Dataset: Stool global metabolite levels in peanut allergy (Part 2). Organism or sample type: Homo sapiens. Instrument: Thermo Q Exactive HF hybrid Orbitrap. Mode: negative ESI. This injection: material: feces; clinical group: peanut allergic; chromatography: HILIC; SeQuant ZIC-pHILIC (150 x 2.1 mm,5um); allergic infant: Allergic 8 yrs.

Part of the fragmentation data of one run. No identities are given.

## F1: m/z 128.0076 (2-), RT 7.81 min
82.029/999

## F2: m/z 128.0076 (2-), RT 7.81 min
82.029/999
84.044/296

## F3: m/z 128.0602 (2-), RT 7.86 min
82.029/999

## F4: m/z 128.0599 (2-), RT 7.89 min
82.029/999

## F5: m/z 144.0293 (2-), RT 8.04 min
72.044/84
82.029/999
126.019/657
144.029/69

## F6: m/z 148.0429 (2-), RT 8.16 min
71.156/58
74.234/50
74.270/59
74.274/70
77.499/74
77.541/56
77.747/43
77.941/61
80.962/49
84.680/58
84.748/72
87.585/43
88.733/43
100.040/384
107.874/76
121.781/69
148.043/999
155.834/74

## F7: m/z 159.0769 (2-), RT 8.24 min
87.055/49
88.039/404
115.075/111
115.086/274
116.071/258
133.548/17
159.077/999

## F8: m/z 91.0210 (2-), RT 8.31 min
59.966/92
74.990/999
75.961/47
91.021/183
93.000/698

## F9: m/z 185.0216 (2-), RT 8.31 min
78.958/999
110.984/998
152.995/87
185.022/910

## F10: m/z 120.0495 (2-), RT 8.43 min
59.013/999
74.147/45
77.232/50
77.243/58
77.256/44
77.260/66
80.709/44
80.727/49
83.049/484
84.419/46
84.438/74
97.253/44
99.044/56
109.064/50
135.080/255
155.607/56
181.087/546
220.528/47

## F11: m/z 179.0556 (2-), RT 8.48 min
59.013/79
71.013/65
73.028/108
75.008/80
87.008/41
89.023/330
99.044/32
133.050/45
135.029/23
161.045/164
179.056/999

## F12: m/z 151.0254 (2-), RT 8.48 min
108.019/239
126.030/13
151.026/999

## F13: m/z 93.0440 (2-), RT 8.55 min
58.934/179
59.984/569
65.039/201
70.912/171
71.013/999
74.990/224
76.987/655
77.211/290
77.217/234
77.237/207
77.274/224
77.940/211
84.389/180
84.394/180
86.361/175
88.394/210
94.997/334
107.873/223

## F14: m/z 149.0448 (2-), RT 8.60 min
71.013/148
73.028/114
86.367/31
87.007/75
89.023/669
103.039/36
131.034/157
149.045/999
155.581/31

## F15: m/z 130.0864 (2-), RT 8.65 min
130.087/999
133.637/5

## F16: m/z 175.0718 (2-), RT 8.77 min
86.060/110
132.066/999

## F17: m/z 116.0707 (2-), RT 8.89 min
59.191/13
66.640/11
70.846/13
73.920/11
77.149/14
77.328/14
77.944/11
80.647/15
80.652/17
80.760/13
84.352/16
96.226/16
107.371/15
116.071/999
121.785/15
133.392/16
133.403/17

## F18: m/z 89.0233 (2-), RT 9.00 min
53.100/10
59.013/12
64.811/9
70.698/15
71.013/14
73.681/8
73.962/10
80.051/12
83.731/13
86.363/11
87.007/19
89.023/999
92.230/12
92.284/10
96.227/14
107.037/10

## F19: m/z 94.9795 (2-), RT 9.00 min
76.969/999
94.980/440

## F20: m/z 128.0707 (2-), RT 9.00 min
54.126/12
70.696/10
71.050/10
73.957/8
77.169/8
77.209/8
77.343/9
77.941/9
80.675/12
80.716/9
84.282/8
86.361/9
88.368/9
107.880/10
121.785/8
128.071/999
133.294/10
133.305/11

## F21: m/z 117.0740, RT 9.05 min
65.065/11
71.049/14
74.063/10
77.948/12
107.887/11
117.074/999

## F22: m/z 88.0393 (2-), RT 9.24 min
59.012/136
64.416/43
76.812/70
76.819/47
76.866/44
76.870/39
77.809/44
80.259/44
80.272/43
80.322/41
80.327/52
83.949/47
83.963/41
84.016/44
84.021/50
88.039/999
96.223/41
96.652/39

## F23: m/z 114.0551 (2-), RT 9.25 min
58.939/7
76.723/8
80.104/10
80.159/8
80.409/7
83.665/7
83.786/7
83.838/7
83.844/8
83.852/7
86.368/9
87.727/10
87.732/7
91.954/8
96.229/7
112.411/7
114.055/999
133.656/8

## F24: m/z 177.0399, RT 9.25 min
87.008/999
129.019/167
177.040/165

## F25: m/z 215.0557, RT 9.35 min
59.013/17
71.013/14
73.028/31
75.008/44
85.028/37
87.008/52
97.028/13
101.023/13
111.044/17
125.024/38
139.039/50
143.034/35
145.098/233
153.092/23
171.103/12
171.150/30
197.082/12
215.056/999

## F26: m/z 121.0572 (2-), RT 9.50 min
51.192/65
59.984/326
71.013/148
74.148/74
74.187/68
77.309/71
80.993/94
86.371/96
92.973/82
93.033/90
107.888/100
121.057/999
141.091/162
155.106/282
155.798/147
181.122/140
220.813/93

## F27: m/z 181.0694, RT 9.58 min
72.008/77
73.011/22
93.034/46
94.037/75
119.049/23
120.053/155
163.040/19
164.043/426
181.070/999

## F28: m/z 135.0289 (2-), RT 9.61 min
59.013/88
71.012/48
72.992/114
75.008/999
117.019/104
135.029/816

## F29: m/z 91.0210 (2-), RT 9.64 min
59.966/96
74.990/999
75.961/56
91.021/159
93.000/659

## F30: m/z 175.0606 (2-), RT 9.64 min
85.065/232
113.060/209
115.039/605
131.046/30
131.071/65
132.066/27
145.061/48
157.050/100
175.061/999

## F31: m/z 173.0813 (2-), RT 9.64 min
83.049/51
109.065/46
111.081/890
129.091/89
173.082/999

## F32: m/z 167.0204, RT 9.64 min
69.008/35
96.019/48
97.003/16
124.014/256
142.025/10
167.021/999

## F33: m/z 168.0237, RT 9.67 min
69.008/25
70.011/13
96.019/23
97.016/13
97.022/22
124.014/70
125.018/176
143.029/9
168.024/999

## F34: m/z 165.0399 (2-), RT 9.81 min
59.013/71
71.013/27
72.992/28
75.008/514
87.008/26
129.019/44
147.029/140
165.040/999

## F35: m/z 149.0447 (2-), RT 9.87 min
57.034/103
59.013/999
71.013/73
73.029/141
83.013/129
89.024/65
101.023/465
113.023/53
131.034/80
149.045/381

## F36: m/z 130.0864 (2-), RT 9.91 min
58.931/8
69.479/7
70.691/11
76.733/9
76.739/13
79.953/9
80.132/9
80.274/8
96.219/11
127.344/8
130.086/999

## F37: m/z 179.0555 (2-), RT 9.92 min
59.013/183
71.013/67
83.013/24
85.029/153
89.023/125
97.028/70
119.034/45
131.034/122
161.045/568
179.056/999

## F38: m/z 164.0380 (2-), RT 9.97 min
60.974/57
63.961/523
72.008/195
76.969/529
79.956/534
80.964/40
100.039/870
147.044/239
149.015/82
164.038/999

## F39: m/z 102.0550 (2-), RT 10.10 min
58.936/10
70.033/12
76.252/11
76.257/12
77.944/12
79.703/11
79.712/13
83.343/14
83.368/11
83.373/15
86.366/12
87.204/10
87.265/12
91.465/13
95.982/13
102.055/999
107.880/14
111.731/10

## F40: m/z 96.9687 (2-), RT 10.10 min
60.992/488
70.612/54
73.572/47
73.959/54
76.925/67
76.969/407
77.940/54
78.958/169
78.966/999
84.069/56
84.128/49
84.168/49
86.359/64
92.226/55
96.969/79
101.727/50
107.877/70
111.919/48

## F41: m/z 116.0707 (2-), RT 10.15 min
58.931/15
67.792/13
69.314/11
73.424/14
77.815/14
86.356/14
101.755/13
116.071/999
133.645/19

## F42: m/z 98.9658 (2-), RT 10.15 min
58.933/177
60.992/999
70.692/172
70.975/157
71.002/165
73.776/140
77.140/168
77.159/165
77.206/152
77.940/213
78.965/260
80.527/143
84.389/157
86.357/149
92.489/146
92.688/174
96.221/146
119.674/140

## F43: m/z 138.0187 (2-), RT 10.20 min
66.034/88
94.029/999
138.019/268

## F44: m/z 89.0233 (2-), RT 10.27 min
59.012/16
71.013/33
73.469/9
76.371/9
76.640/10
77.940/12
79.998/12
83.642/11
83.673/12
83.804/10
83.832/10
83.838/10
84.115/9
84.294/10
86.361/12
89.023/999
91.832/9
91.907/9

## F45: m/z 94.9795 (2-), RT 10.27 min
76.969/999
94.980/409

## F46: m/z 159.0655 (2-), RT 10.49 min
95.049/119
97.065/874
115.076/706
141.055/45
159.066/999

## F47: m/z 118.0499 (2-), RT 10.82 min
64.416/46
71.066/44
71.111/49
71.133/44
72.008/659
74.024/999
77.275/49
77.329/55
77.382/45
77.402/42
77.428/50
77.433/65
80.912/48
84.518/52
88.619/49
107.880/49
118.050/416
133.401/64

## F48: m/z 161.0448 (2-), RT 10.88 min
71.049/260
87.008/101
89.023/58
99.044/327
101.023/734
117.055/78
143.034/144
161.045/999

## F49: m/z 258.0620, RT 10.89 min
110.024/999
196.061/574
198.088/59
240.051/55

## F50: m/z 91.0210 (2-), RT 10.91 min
59.966/106
74.990/999
75.961/49
91.021/171
93.000/682

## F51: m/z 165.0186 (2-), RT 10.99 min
75.008/58
121.029/999
165.018/169

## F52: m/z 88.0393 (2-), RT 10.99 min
59.278/13
64.417/16
70.279/13
71.466/13
73.447/12
73.507/12
73.587/15
76.764/17
77.943/17
80.113/15
80.202/16
80.303/18
83.940/22
83.945/16
88.039/999
96.224/21
107.881/21

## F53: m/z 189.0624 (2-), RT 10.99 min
103.050/999
146.056/376

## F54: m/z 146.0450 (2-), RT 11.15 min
85.028/999
102.055/74
103.050/95
146.045/205

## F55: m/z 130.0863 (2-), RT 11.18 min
70.961/14
74.012/16
74.122/15
77.240/15
77.264/17
77.268/18
77.284/18
77.370/14
77.947/18
80.750/14
84.571/14
86.367/14
88.423/20
107.883/19
113.231/15
121.790/17
130.086/999
133.507/23

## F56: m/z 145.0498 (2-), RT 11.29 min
81.033/135
83.049/943
101.060/999
127.039/41
133.459/44
145.050/700
155.672/50

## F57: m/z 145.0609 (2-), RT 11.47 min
74.023/48
81.033/149
83.049/908
84.044/69
101.060/999
109.039/107
125.034/57
127.050/470
128.034/185
145.061/636

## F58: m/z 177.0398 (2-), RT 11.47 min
75.008/999
87.008/240
89.023/757
101.023/65
105.018/73
115.039/73
119.034/66
159.029/202
177.040/711

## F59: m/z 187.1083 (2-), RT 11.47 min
143.118/117
145.097/999
187.109/478

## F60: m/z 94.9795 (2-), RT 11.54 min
76.969/999
94.980/413
